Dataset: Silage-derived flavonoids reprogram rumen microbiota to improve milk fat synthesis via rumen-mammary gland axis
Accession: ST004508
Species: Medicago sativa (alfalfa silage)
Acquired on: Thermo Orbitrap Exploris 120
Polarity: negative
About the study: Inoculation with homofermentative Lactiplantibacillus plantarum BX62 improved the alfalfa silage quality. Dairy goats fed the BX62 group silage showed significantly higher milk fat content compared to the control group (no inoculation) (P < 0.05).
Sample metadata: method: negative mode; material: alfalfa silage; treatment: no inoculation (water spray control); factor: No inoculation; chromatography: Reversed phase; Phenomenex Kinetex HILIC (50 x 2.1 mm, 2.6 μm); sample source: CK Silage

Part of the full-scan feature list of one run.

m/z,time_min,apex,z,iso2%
587.1499,2.56,9.5e5,-,-
211.0237,2.56,9.4e5,-,-
344.1813,2.56,9.4e5,-,-
573.2301,2.56,3.7e6,1,32
797.3325,2.56,3.2e6,1,11
791.2952,2.56,2.2e6,1,-
501.1975,2.56,1.3e6,1,-
331.1750,2.56,1.1e6,-,-
627.2874,2.56,1.1e6,1,-
213.0661,2.56,9.6e5,-,-
333.1079,2.57,7.4e6,1,-
625.2129,2.57,3.5e6,1,-
537.2533,2.57,2.0e6,1,-
158.0816,2.57,1.8e6,-,-
600.2498,2.57,1.5e6,1,-
315.0743,2.57,1.4e6,-,-
349.1017,2.57,1.4e6,1,-
774.3161,2.57,1.3e6,1,-
365.1335,2.58,6.4e6,1,-
451.1807,2.58,2.5e6,1,-
271.1078,2.58,1.5e6,-,-
439.1590,2.58,1.5e6,-,-
602.1976,2.58,1.4e6,-,-
278.0658,2.58,1.4e6,-,-
295.0449,2.58,1.1e6,-,-
136.0398,2.58,4.0e6,1,-
473.2587,2.58,3.6e6,1,-
531.2066,2.58,3.2e6,1,-
259.1538,2.58,2.5e6,1,-
607.2597,2.58,9.7e5,1,-
788.3326,2.58,9.5e5,1,-
510.1500,2.59,2.6e6,1,-
211.0603,2.59,1.3e6,-,-
514.1810,2.59,1.0e6,1,-
616.2126,2.59,9.2e5,-,-
473.1295,2.60,1.3e6,-,-
361.1027,2.60,1.3e6,-,-
304.1751,2.60,1.2e6,-,-
197.1287,2.60,1.3e6,-,-
267.0500,2.60,1.2e6,-,-
277.1547,2.61,7.0e6,1,-
287.1489,2.61,5.6e6,1,-
492.1975,2.61,3.0e6,1,-
251.0553,2.61,2.9e6,1,-
316.1655,2.61,2.1e6,1,-
267.0864,2.61,1.3e6,-,-
246.0974,2.61,1.1e6,-,-
131.0772,2.61,9.2e5,-,-
159.0656,2.62,6.6e6,1,-
195.0655,2.62,5.0e6,1,-
695.2547,2.62,5.0e6,1,-
297.1332,2.62,4.0e6,1,-
478.1816,2.62,2.0e6,1,-
247.1540,2.62,1.3e6,-,-
472.2283,2.62,1.2e6,-,-
131.0657,2.62,9.4e5,-,-
386.0712,2.62,2.0e6,1,-
349.1277,2.62,1.3e6,-,-
577.1181,2.62,1.2e6,-,-
271.0380,2.62,1.1e6,-,-
359.0524,2.63,3.2e6,1,38
323.0761,2.63,3.1e6,1,-
455.1544,2.63,2.0e6,1,-
496.1810,2.63,2.0e6,1,-
574.1548,2.63,1.8e6,1,-
413.1076,2.63,1.7e6,-,-
313.1393,2.63,1.5e6,-,-
335.2062,2.63,1.1e6,-,-
371.0970,2.64,5.7e6,1,-
566.1469,2.64,3.1e6,2,-
517.2849,2.64,2.8e6,1,-
560.1392,2.64,1.3e6,-,-
307.0923,2.64,1.2e6,-,-
349.1420,2.64,4.4e6,-,-
163.0394,2.64,4.0e6,1,-
228.0868,2.64,2.7e6,1,-
561.1441,2.64,2.0e6,1,-
152.0108,2.64,1.7e6,-,-
209.0811,2.64,1.6e6,-,-
91.0548,2.64,1.3e6,-,-
317.1341,2.65,4.6e6,1,-
225.0759,2.65,3.4e6,1,-
244.0275,2.65,3.0e6,-,-
203.0917,2.65,2.4e6,-,-
428.0972,2.65,1.5e6,-,-
308.0764,2.65,1.5e6,-,-
239.1279,2.65,1.1e6,-,-
508.2168,2.65,1.0e6,-,-
138.0271,2.65,9.2e5,-,-
282.0690,2.66,1.7e6,-,-
211.0967,2.66,1.6e6,-,-
85.0655,2.66,1.4e6,-,-
325.0917,2.66,5.5e6,1,10
179.0553,2.66,2.2e6,-,-
182.0213,2.66,2.1e6,-,-
406.1637,2.66,1.5e6,1,-
573.1806,2.66,9.6e5,-,-
229.0972,2.67,3.1e6,-,-
260.1129,2.67,2.1e6,-,-
687.2860,2.67,2.0e6,1,-
561.3115,2.67,1.9e6,1,-
435.1499,2.67,1.4e6,-,-
651.3209,2.68,6.3e6,1,8
435.1280,2.68,3.9e6,1,-
443.1182,2.68,2.7e6,1,-
303.1550,2.68,2.6e6,1,-
145.0864,2.68,2.4e6,-,-
717.2951,2.68,2.4e6,1,-
485.1643,2.68,1.8e6,-,-
375.1296,2.68,1.8e6,1,-
411.1060,2.68,1.7e6,-,-
303.1437,2.68,1.7e6,-,-
565.1541,2.68,1.6e6,-,-
612.1924,2.68,1.5e6,-,-
365.0532,2.68,5.6e6,1,-
389.0629,2.68,5.4e6,1,31
416.0818,2.68,3.4e6,1,-
193.0498,2.68,3.0e6,1,-
847.3204,2.68,2.0e6,1,-
313.1281,2.68,2.0e6,-,-
773.2849,2.68,1.9e6,1,-
637.1778,2.68,1.9e6,1,-
503.1386,2.68,1.7e6,-,-
465.1598,2.68,1.6e6,-,-
584.1966,2.68,1.5e6,-,-
590.1496,2.68,1.4e6,-,-
769.2011,2.68,1.3e6,2,-
626.2086,2.68,1.2e6,1,-
657.2740,2.68,1.1e6,1,-
556.2005,2.68,1.1e6,-,-
293.1131,2.68,1.0e6,-,-
507.2059,2.68,9.8e5,-,-
189.1124,2.68,9.8e5,-,-
779.3224,2.68,9.2e5,-,-
750.3528,2.69,7.2e6,1,12
582.2385,2.69,7.2e6,1,8
609.2742,2.69,6.2e6,1,-
722.3580,2.69,3.2e6,1,-
604.1652,2.69,2.6e6,1,-
775.3733,2.69,1.5e6,1,-
617.2099,2.69,1.5e6,1,-
515.1907,2.69,1.4e6,1,-
526.1922,2.69,1.3e6,-,-
205.0346,2.69,1.0e6,-,-
609.2395,2.69,1.0e6,-,-
351.1284,2.69,6.4e6,1,-
807.3165,2.69,3.3e6,1,13
578.1497,2.69,2.0e6,-,-
283.1540,2.69,1.9e6,-,-
391.1374,2.69,1.5e6,-,-
453.1875,2.69,1.2e6,-,-
241.0279,2.69,1.1e6,-,-
331.1497,2.70,6.3e6,1,7
692.3476,2.70,5.9e6,1,9
506.2009,2.70,2.5e6,-,-
711.3064,2.70,1.8e6,1,-
397.1861,2.70,1.8e6,1,-
285.1444,2.70,1.4e6,-,-
379.0686,2.70,1.3e6,-,-
486.2330,2.70,1.2e6,1,-
447.2225,2.70,1.1e6,-,-
259.1288,2.71,6.5e6,1,-
518.1772,2.71,1.5e6,-,-
605.3372,2.71,1.3e6,-,-
538.1447,2.71,4.0e6,1,-
219.0653,2.71,1.9e6,-,-
189.0549,2.71,1.4e6,-,-
433.2179,2.71,1.2e6,-,-
510.2077,2.71,1.1e6,-,-
467.1657,2.72,5.4e6,1,-
245.0115,2.72,4.8e6,1,-
375.1431,2.72,4.7e6,1,-
349.9958,2.72,2.1e6,1,-
588.3004,2.72,2.0e6,1,-
673.2595,2.72,1.8e6,1,-
207.0792,2.72,1.3e6,-,-
517.2631,2.72,1.2e6,-,-
622.2484,2.73,7.0e6,1,9
616.2954,2.73,6.1e6,1,8
448.1809,2.73,5.7e6,1,-
522.1231,2.73,3.3e6,1,-
273.1445,2.73,2.9e6,-,-
387.0922,2.73,1.4e6,-,-
262.1285,2.73,1.4e6,-,-
383.0996,2.73,1.2e6,-,-
421.0794,2.73,7.3e6,1,-
369.0812,2.73,5.1e6,1,-
475.2167,2.73,3.6e6,1,-
279.1357,2.73,3.5e6,1,-
269.0292,2.73,1.3e6,-,-
430.1131,2.73,1.2e6,-,-
503.1201,2.73,9.8e5,-,-
403.2071,2.73,9.4e5,-,-
300.1343,2.74,2.7e6,1,-
671.2579,2.74,2.1e6,1,-
333.1905,2.74,2.0e6,-,-
416.2640,2.74,1.6e6,-,-
345.2016,2.74,1.5e6,-,-
612.2178,2.74,1.4e6,1,-
235.1189,2.74,9.6e5,-,-
